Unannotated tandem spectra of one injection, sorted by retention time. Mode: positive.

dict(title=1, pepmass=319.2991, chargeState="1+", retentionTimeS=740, mz=np.array([79.054, 81.070, 82.073, 82.945, 83.086, 93.070, 95.086, 96.089, 97.101, 105.070, 107.086, 109.101, 110.105, 119.085, 121.101, 123.117, 133.101, 135.117, 137.132, 147.116, 149.132, 151.148, 161.133, 175.148, 184.889, 301.288, 302.290, 319.299]), rel=np.array([6, 76, 3, 7, 16, 11, 82, 8, 9, 6, 9, 54, 6, 6, 21, 35, 7, 16, 13, 5, 3, 7, 6, 7, 22, 19, 5, 100]))

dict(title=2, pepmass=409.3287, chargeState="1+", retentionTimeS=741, mz=np.array([90.977, 116.053, 156.138, 172.115, 173.118, 204.087, 214.869, 236.956, 316.923, 409.328]), rel=np.array([2, 11, 2, 13, 1, 1, 1, 1, 1, 100]))

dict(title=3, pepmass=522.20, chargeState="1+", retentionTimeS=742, mz=np.array([82.945, 87.044, 90.977, 91.926, 124.088, 149.809, 158.964, 185.072, 218.919, 226.951, 311.019, 311.287, 358.308, 359.312, 360.324, 361.328, 386.181]), rel=np.array([4, 17, 15, 3, 3, 2, 5, 2, 3, 3, 2, 3, 100, 31, 39, 14, 3]))

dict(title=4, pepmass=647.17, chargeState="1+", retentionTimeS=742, mz=np.array([90.977, 111.082, 117.091, 147.117, 158.045, 167.084, 291.115, 404.128, 647.166]), rel=np.array([6, 4, 5, 5, 5, 5, 6, 5, 100]))

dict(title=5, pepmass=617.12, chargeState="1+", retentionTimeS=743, mz=np.array([90.977, 107.967, 158.964, 178.063, 184.093, 226.951, 243.942, 260.923, 283.263, 351.212, 617.119]), rel=np.array([9, 3, 8, 2, 3, 4, 3, 2, 9, 2, 100]))

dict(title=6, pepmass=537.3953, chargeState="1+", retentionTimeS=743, mz=np.array([90.977, 129.988, 158.964, 197.975, 226.951, 265.962, 281.295, 282.278, 283.282, 299.062, 299.306, 301.059, 369.206, 537.395]), rel=np.array([5, 12, 4, 3, 3, 7, 4, 13, 3, 1, 3, 1, 1, 100]))

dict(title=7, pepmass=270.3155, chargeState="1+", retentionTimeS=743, mz=np.array([90.977, 124.088, 126.952, 135.003, 189.113, 225.110, 230.089, 230.141, 270.315]), rel=np.array([3, 1, 1, 32, 1, 3, 1, 1, 100]))

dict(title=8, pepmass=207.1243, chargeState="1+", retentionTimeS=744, mz=np.array([83.061, 84.045, 107.061, 124.087, 125.071, 125.082, 148.087, 149.071, 149.091, 150.066, 165.114, 166.098, 166.119, 167.080, 167.103, 190.098, 207.124]), rel=np.array([19, 6, 3, 35, 6, 2, 35, 7, 2, 9, 100, 38, 9, 8, 2, 9, 37]))

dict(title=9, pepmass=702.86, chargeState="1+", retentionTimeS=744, mz=np.array([87.044, 90.977, 158.964, 226.952, 227.955, 294.939, 362.927, 430.913]), rel=np.array([2, 40, 50, 100, 4, 5, 19, 4]))

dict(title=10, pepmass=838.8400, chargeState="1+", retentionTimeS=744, mz=np.array([87.044, 90.977, 158.964, 226.952, 227.955, 294.939, 362.926, 430.914]), rel=np.array([4, 28, 41, 100, 4, 4, 24, 17]))

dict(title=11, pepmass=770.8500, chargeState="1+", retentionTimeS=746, mz=np.array([90.977, 158.964, 226.952, 227.955, 294.938, 362.927, 430.914]), rel=np.array([32, 45, 100, 4, 4, 21, 9]))

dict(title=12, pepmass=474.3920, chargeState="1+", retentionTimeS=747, mz=np.array([90.977, 93.069, 96.022, 135.003, 184.889, 270.978, 332.063, 474.392]), rel=np.array([1, 1, 1, 13, 1, 3, 1, 100]))

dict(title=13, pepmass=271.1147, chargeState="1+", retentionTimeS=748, mz=np.array([76.908, 90.977, 124.087, 135.003, 148.087, 160.113, 162.998, 171.000, 184.889, 189.114, 213.139, 225.110, 230.140, 231.125, 254.248, 271.115]), rel=np.array([2, 2, 3, 64, 8, 2, 18, 2, 5, 4, 2, 5, 50, 22, 12, 100]))

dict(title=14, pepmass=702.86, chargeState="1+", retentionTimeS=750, mz=np.array([87.044, 90.977, 158.964, 226.952, 227.955, 294.938, 362.927, 430.913]), rel=np.array([3, 41, 55, 100, 4, 6, 17, 5]))

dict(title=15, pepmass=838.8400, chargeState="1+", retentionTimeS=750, mz=np.array([87.044, 90.977, 158.964, 226.952, 227.956, 294.938, 362.927, 430.913, 431.920]), rel=np.array([5, 25, 41, 100, 4, 5, 24, 19, 3]))

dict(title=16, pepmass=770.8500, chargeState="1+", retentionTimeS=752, mz=np.array([90.977, 158.964, 226.952, 227.955, 294.938, 362.927, 430.914]), rel=np.array([36, 49, 100, 5, 4, 25, 11]))

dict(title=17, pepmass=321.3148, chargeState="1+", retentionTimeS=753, mz=np.array([79.054, 81.070, 83.086, 84.089, 85.101, 93.070, 95.086, 97.065, 97.101, 98.105, 99.081, 107.086, 109.101, 111.117, 121.101, 123.117, 125.133, 135.117, 136.120, 137.132, 149.133, 151.148, 163.148, 184.889, 185.889, 303.304, 304.307, 321.315]), rel=np.array([5, 34, 37, 4, 6, 7, 37, 4, 36, 4, 3, 7, 24, 18, 15, 13, 4, 16, 3, 5, 11, 4, 5, 12, 3, 23, 8, 100]))

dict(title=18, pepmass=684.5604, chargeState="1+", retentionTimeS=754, mz=np.array([83.086, 85.101, 87.044, 89.060, 90.063, 90.977, 97.101, 111.117, 117.091, 133.086, 134.089, 158.965, 177.112, 226.952, 283.174, 341.344, 667.535, 668.540]), rel=np.array([4, 19, 11, 100, 4, 5, 8, 2, 10, 50, 2, 3, 18, 4, 2, 3, 5, 2]))

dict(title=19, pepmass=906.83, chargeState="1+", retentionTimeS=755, mz=np.array([90.977, 91.057, 158.964, 226.952, 227.955, 239.096, 294.938, 299.060, 355.070, 359.029, 362.927, 430.914]), rel=np.array([28, 6, 41, 100, 4, 5, 5, 6, 3, 5, 26, 24]))

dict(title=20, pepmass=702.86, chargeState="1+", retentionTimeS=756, mz=np.array([87.044, 90.977, 158.964, 226.952, 227.955, 294.939, 362.927, 430.914]), rel=np.array([3, 36, 50, 100, 4, 6, 21, 5]))

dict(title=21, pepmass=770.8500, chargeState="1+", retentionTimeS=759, mz=np.array([90.977, 158.964, 226.952, 227.955, 294.940, 362.926, 430.915]), rel=np.array([37, 50, 100, 3, 4, 24, 13]))

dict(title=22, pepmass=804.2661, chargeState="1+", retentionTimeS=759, mz=np.array([90.977, 101.071, 107.967, 108.149, 158.964, 209.907, 226.952, 243.942, 295.147, 362.928, 430.911, 482.689, 484.564, 541.119, 542.126]), rel=np.array([54, 4, 7, 3, 53, 4, 100, 20, 4, 14, 8, 4, 4, 4, 4]))

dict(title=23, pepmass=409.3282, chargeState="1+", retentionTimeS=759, mz=np.array([80.948, 93.064, 100.050, 106.051, 116.053, 156.138, 172.116, 247.213, 296.237, 337.912, 409.328]), rel=np.array([7, 3, 3, 4, 25, 7, 25, 3, 4, 4, 100]))

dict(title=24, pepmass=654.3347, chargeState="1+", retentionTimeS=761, mz=np.array([90.977, 91.926, 158.964, 166.122, 226.952, 244.792, 247.002, 252.730, 265.965, 291.266, 519.261, 522.566, 526.423, 527.426, 562.384, 586.577, 631.928, 654.335]), rel=np.array([3, 2, 6, 2, 4, 2, 2, 2, 2, 2, 3, 2, 46, 22, 2, 2, 2, 100]))

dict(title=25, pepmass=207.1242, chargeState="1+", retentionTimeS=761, mz=np.array([81.042, 83.061, 84.045, 107.060, 124.087, 125.071, 125.082, 148.087, 149.060, 149.071, 150.066, 165.114, 166.098, 166.119, 167.081, 190.097, 191.093, 207.125]), rel=np.array([2, 17, 4, 4, 28, 5, 2, 28, 4, 7, 7, 100, 35, 9, 10, 10, 2, 29]))

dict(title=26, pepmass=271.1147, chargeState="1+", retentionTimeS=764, mz=np.array([90.977, 124.087, 135.003, 136.007, 148.087, 149.071, 162.998, 184.890, 213.113, 225.110, 230.141, 231.123, 254.248, 271.115]), rel=np.array([4, 4, 69, 3, 4, 4, 19, 2, 3, 3, 41, 21, 17, 100]))

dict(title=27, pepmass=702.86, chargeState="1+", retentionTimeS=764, mz=np.array([87.044, 90.977, 158.964, 226.952, 227.955, 294.938, 362.926, 430.914]), rel=np.array([5, 42, 51, 100, 4, 5, 20, 5]))

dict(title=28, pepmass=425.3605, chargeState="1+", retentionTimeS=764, mz=np.array([90.977, 130.864, 162.998, 233.149, 357.148, 358.148, 385.178, 425.360]), rel=np.array([2, 1, 1, 1, 11, 3, 13, 100]))

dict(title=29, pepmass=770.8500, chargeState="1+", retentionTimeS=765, mz=np.array([90.977, 158.964, 226.952, 227.956, 294.938, 362.927, 430.914]), rel=np.array([41, 52, 100, 4, 5, 22, 11]))

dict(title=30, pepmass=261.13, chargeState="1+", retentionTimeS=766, mz=np.array([90.977, 95.132, 107.967, 221.163, 244.891, 261.131]), rel=np.array([2, 2, 15, 3, 2, 100]))

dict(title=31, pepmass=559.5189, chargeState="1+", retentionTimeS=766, mz=np.array([90.977, 135.003, 158.964, 226.952, 519.200, 519.261, 559.522]), rel=np.array([3, 2, 2, 2, 1, 40, 100]))

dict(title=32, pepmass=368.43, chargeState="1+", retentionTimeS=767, mz=np.array([80.948, 87.977, 90.977, 91.925, 104.008, 107.967, 136.009, 147.014, 158.964, 324.327, 368.425]), rel=np.array([6, 5, 29, 1, 7, 3, 1, 5, 8, 16, 100]))

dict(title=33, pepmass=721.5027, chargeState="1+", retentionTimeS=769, mz=np.array([77.959, 87.044, 90.977, 103.902, 117.091, 158.964, 158.999, 226.951, 230.803, 243.941, 253.223, 273.694, 335.195, 397.274, 398.277, 437.726, 495.272, 505.401, 519.261, 705.500]), rel=np.array([5, 100, 25, 5, 7, 21, 5, 36, 7, 6, 6, 6, 5, 67, 12, 6, 6, 60, 21, 6]))

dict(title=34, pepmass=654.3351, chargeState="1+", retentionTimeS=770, mz=np.array([90.977, 131.085, 166.123, 226.952, 292.183, 300.929, 333.173, 357.082, 402.675, 418.459, 470.054, 519.261, 526.420, 527.425, 583.542, 604.114, 654.335]), rel=np.array([4, 2, 3, 4, 2, 2, 2, 2, 3, 2, 2, 100, 9, 4, 2, 2, 70]))

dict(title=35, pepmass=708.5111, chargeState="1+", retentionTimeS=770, mz=np.array([327.077, 383.141, 384.145, 439.203, 440.207, 495.266, 496.269, 551.329, 552.332, 607.391, 608.395, 663.454, 664.458]), rel=np.array([13, 29, 7, 57, 15, 100, 39, 52, 22, 52, 24, 37, 21]))

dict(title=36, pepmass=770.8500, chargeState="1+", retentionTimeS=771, mz=np.array([90.977, 109.076, 158.964, 226.952, 227.956, 294.939, 362.927, 430.914]), rel=np.array([35, 3, 46, 100, 4, 4, 22, 12]))

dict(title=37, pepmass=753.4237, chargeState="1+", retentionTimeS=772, mz=np.array([87.044, 90.977, 158.964, 226.952, 685.436, 686.440]), rel=np.array([19, 6, 3, 6, 100, 55]))

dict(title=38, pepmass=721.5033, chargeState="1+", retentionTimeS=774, mz=np.array([87.044, 90.977, 91.927, 107.966, 154.949, 158.964, 203.125, 211.899, 213.923, 217.017, 226.952, 243.941, 328.238, 397.276, 505.399, 569.480, 705.504]), rel=np.array([100, 13, 7, 5, 5, 10, 5, 4, 5, 5, 28, 7, 5, 41, 8, 7, 8]))

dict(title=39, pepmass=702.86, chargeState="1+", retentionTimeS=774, mz=np.array([87.044, 90.977, 158.964, 226.952, 227.955, 294.938, 362.926, 430.914]), rel=np.array([5, 36, 47, 100, 4, 5, 20, 6]))

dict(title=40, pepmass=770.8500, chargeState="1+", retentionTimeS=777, mz=np.array([90.977, 158.964, 226.952, 227.955, 294.938, 362.926, 430.914]), rel=np.array([35, 50, 100, 4, 5, 21, 10]))

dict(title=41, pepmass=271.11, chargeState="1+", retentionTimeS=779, mz=np.array([87.977, 90.977, 91.989, 124.087, 135.003, 136.006, 140.930, 147.169, 148.087, 149.071, 162.998, 189.114, 225.110, 230.141, 231.124, 254.248]), rel=np.array([3, 4, 2, 6, 100, 5, 3, 3, 11, 5, 20, 4, 5, 72, 29, 15]))

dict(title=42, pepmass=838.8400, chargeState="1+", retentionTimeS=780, mz=np.array([90.977, 158.964, 226.952, 227.956, 294.937, 362.927, 430.914, 498.902]), rel=np.array([27, 41, 100, 4, 6, 24, 19, 2]))

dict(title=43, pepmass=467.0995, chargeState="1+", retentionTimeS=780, mz=np.array([85.101, 89.060, 90.976, 91.928, 152.146, 300.715, 385.178, 461.403, 467.102]), rel=np.array([3, 5, 3, 3, 3, 3, 6, 3, 100]))

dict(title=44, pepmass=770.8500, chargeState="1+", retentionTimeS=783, mz=np.array([90.977, 107.967, 158.964, 195.003, 218.920, 226.952, 227.955, 243.942, 362.925, 430.913]), rel=np.array([42, 5, 53, 7, 3, 100, 2, 6, 19, 9]))

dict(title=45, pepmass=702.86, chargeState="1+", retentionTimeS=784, mz=np.array([90.977, 158.964, 226.952, 227.955, 294.938, 362.926, 430.914]), rel=np.array([38, 50, 100, 4, 5, 19, 6]))

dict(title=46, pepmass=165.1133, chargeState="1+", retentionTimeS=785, mz=np.array([83.061, 107.060, 108.064, 115.964, 124.087, 125.071, 125.082, 148.087, 149.090, 165.114]), rel=np.array([11, 32, 2, 5, 100, 8, 4, 40, 4, 26]))

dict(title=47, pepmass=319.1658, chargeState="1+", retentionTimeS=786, mz=np.array([80.948, 84.960, 90.977, 102.971, 155.975, 180.894, 198.855, 198.904, 210.898, 213.114, 216.915, 226.849, 226.899, 228.911, 244.860, 244.910, 246.925, 254.844, 254.895, 254.920, 255.847, 255.874, 272.855, 272.904, 273.857, 274.854, 278.140, 319.166]), rel=np.array([2, 5, 2, 1, 1, 1, 3, 5, 4, 3, 3, 1, 2, 6, 6, 1, 2, 8, 7, 1, 1, 1, 15, 10, 5, 3, 1, 100]))

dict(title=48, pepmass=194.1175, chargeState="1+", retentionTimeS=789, mz=np.array([84.960, 102.970, 107.049, 108.961, 109.959, 111.968, 112.967, 113.964, 125.965, 125.986, 129.979, 130.017, 130.966, 130.977, 131.974, 135.044, 136.048, 141.959, 141.970, 142.978, 143.997, 148.977, 153.949, 155.975, 159.969, 170.973, 171.959, 194.118]), rel=np.array([39, 6, 4, 3, 16, 15, 7, 15, 2, 6, 7, 3, 2, 3, 5, 58, 6, 16, 3, 2, 8, 5, 3, 2, 16, 3, 3, 100]))

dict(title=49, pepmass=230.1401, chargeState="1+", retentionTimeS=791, mz=np.array([82.065, 84.960, 102.970, 107.060, 118.950, 119.957, 120.965, 121.973, 124.087, 125.071, 143.981, 148.087, 149.071, 149.081, 149.091, 164.915, 164.983, 165.962, 172.088, 174.900, 188.995, 189.114, 190.098, 192.911, 210.921, 213.113, 220.906, 230.140]), rel=np.array([1, 16, 3, 3, 1, 1, 1, 4, 6, 1, 1, 12, 2, 1, 1, 1, 8, 6, 1, 5, 1, 6, 2, 19, 13, 1, 1, 100]))

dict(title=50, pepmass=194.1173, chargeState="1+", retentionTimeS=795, mz=np.array([82.933, 84.960, 107.049, 109.959, 111.968, 112.967, 113.964, 125.964, 129.979, 130.017, 130.967, 135.044, 136.048, 141.958, 141.970, 142.978, 143.996, 147.967, 148.977, 153.949, 155.975, 156.957, 159.970, 170.972, 171.038, 171.959, 194.118]), rel=np.array([1, 6, 3, 7, 5, 2, 3, 1, 2, 2, 2, 54, 5, 3, 5, 4, 1, 1, 3, 1, 1, 1, 2, 6, 1, 1, 100]))

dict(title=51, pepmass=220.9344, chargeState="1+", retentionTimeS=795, mz=np.array([84.960, 90.977, 91.054, 111.968, 119.049, 129.979, 135.044, 139.963, 153.980, 157.974, 161.096, 163.039, 174.985, 175.984, 178.123, 198.001, 198.018, 198.979]), rel=np.array([5, 100, 10, 25, 50, 8, 15, 23, 4, 27, 5, 21, 35, 2, 47, 12, 18, 5]))

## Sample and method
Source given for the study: environmental samples
Mass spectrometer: Q Exactive
Preparation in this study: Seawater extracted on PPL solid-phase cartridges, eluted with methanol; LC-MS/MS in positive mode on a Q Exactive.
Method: positive mode
Extract: PPL solid-phase extraction
Material: seawater dissolved organic matter
Study: Marine DOM Hawaii K-Bay Survey
